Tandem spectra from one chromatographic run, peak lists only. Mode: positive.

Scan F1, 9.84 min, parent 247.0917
157.0542 (100)
201.0798 (70)
113.0269 (20)
170.9274 (17)
214.9215 (15)
178.9764 (14)
84.9595 (14)
151.9215 (13)
211.0034 (11)
114.1074 (10)
194.0833 (10)
108.0901 (10)
182.9579 (10)
182.9384 (9)
136.9341 (8)
141.0377 (8)
143.0054 (8)
140.9163 (7)
164.9828 (7)
157.9661 (7)
247.0882 (6)
143.0838 (6)
84.9965 (5)
200.9341 (4)

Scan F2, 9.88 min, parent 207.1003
107.0078 (100)
160.9904 (35)
84.9597 (27)
135.0632 (24)
115.0051 (21)
85.0636 (16)
207.0969 (16)
189.1569 (13)
156.9708 (12)
82.9604 (9)
103.0078 (8)
129.9138 (7)
142.9561 (7)
157.0531 (5)

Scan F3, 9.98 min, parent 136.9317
136.9314 (100)
134.9350 (19)
105.0080 (14)
61.0278 (12)
121.0442 (10)
104.9361 (10)
90.9488 (10)
119.0083 (10)
118.9190 (9)
106.9444 (6)
81.0728 (6)
107.0242 (6)
90.9585 (3)
115.0372 (3)
115.0561 (2)
134.9566 (2)
118.9538 (2)
134.9889 (1)

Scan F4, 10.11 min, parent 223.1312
126.9715 (100)
159.0774 (74)
125.0583 (67)
176.9873 (60)
172.9391 (52)
111.0771 (44)
205.1194 (43)
178.9600 (40)
163.2135 (37)
142.9821 (36)
113.0251 (33)
204.8843 (24)
205.0545 (23)
179.1643 (22)
172.9856 (22)
190.9482 (12)
191.0142 (12)
159.1242 (8)

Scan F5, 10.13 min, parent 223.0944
204.9802 (100)
172.9528 (95)
68.9648 (84)
85.9619 (68)
191.1090 (52)
158.9932 (37)
175.0072 (34)
140.9717 (29)
88.9546 (26)
74.9307 (22)
204.9242 (21)
146.9562 (17)
205.0087 (14)
190.9098 (13)
161.0986 (12)
149.0359 (9)
173.0860 (7)
86.0090 (5)
205.0350 (5)
69.0095 (4)

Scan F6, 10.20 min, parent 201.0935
136.9312 (100)
118.9174 (48)
55.0541 (47)
101.0593 (36)
84.9586 (33)
73.0642 (30)
145.0687 (22)
165.1248 (16)
113.0289 (16)
185.0499 (15)
129.0522 (12)
150.9644 (10)
106.9442 (10)
151.0284 (7)
152.8828 (7)
124.0292 (6)
178.9463 (5)

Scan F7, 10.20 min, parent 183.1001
56.9628 (100)
133.0260 (98)
118.9719 (96)
136.9302 (91)
165.0760 (61)
102.9697 (61)
108.9577 (57)
103.0120 (49)
120.9429 (43)
123.0787 (41)
162.9704 (28)
124.9632 (27)
106.9905 (25)
154.9567 (24)
119.0107 (24)
100.9532 (21)
84.9594 (19)
135.0505 (18)
125.0943 (8)
162.9919 (6)

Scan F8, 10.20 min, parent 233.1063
233.1050 (100)
200.9361 (26)
182.9554 (22)
182.9058 (20)
216.8822 (18)
142.9816 (15)
168.9421 (15)
136.9284 (12)
188.9331 (11)
134.9407 (8)
201.0776 (7)
187.0451 (6)
185.9914 (6)
119.0526 (6)
129.0204 (5)
84.9592 (4)
215.2736 (3)

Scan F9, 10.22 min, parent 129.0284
97.0036 (100)
79.0142 (29)
76.9974 (27)
85.0238 (17)
68.9825 (12)
83.0114 (11)
85.0084 (11)
56.9413 (9)
92.9923 (8)
122.9106 (6)
57.0689 (6)
100.9305 (5)
111.0413 (5)
57.0303 (5)
55.9319 (5)
94.9860 (4)

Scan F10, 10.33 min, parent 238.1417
238.1411 (100)
228.8956 (12)
206.0656 (8)
203.0727 (2)
129.0873 (1)
228.9467 (1)
174.0843 (1)

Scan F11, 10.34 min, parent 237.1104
163.9246 (100)
172.9346 (78)
190.9421 (64)
175.0266 (44)
84.9596 (43)
100.1135 (39)
57.0320 (39)
113.0569 (35)
187.0700 (34)
121.0465 (24)
179.0666 (16)
161.0134 (14)
168.0438 (13)
192.9414 (12)
117.1376 (10)
187.9349 (10)
86.9733 (8)
219.0180 (6)
175.0574 (4)

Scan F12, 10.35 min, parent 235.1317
235.1302 (100)
217.0203 (53)
172.9946 (45)
101.0584 (38)
216.9769 (35)
56.0495 (33)
173.0305 (30)
189.0470 (18)
184.9508 (14)
174.9282 (13)
171.0641 (13)
177.1280 (10)
143.9410 (10)
174.8739 (9)
216.9390 (8)
179.2015 (7)
101.0788 (6)
185.0779 (6)
186.9921 (5)
174.8129 (3)

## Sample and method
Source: Mus musculus
Mass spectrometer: 6545 Q-TOF LC/MS
Study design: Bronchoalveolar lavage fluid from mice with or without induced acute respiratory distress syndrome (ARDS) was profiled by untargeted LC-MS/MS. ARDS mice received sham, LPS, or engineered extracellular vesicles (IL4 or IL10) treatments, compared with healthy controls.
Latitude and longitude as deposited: 40.00 N, 83.02 W
Health: ARDS
Material: bronchoalveolar lavage fluid
Extract: chloroform-methanol-water (1:3:1)
Treatment: ARDS, sham treatment
Data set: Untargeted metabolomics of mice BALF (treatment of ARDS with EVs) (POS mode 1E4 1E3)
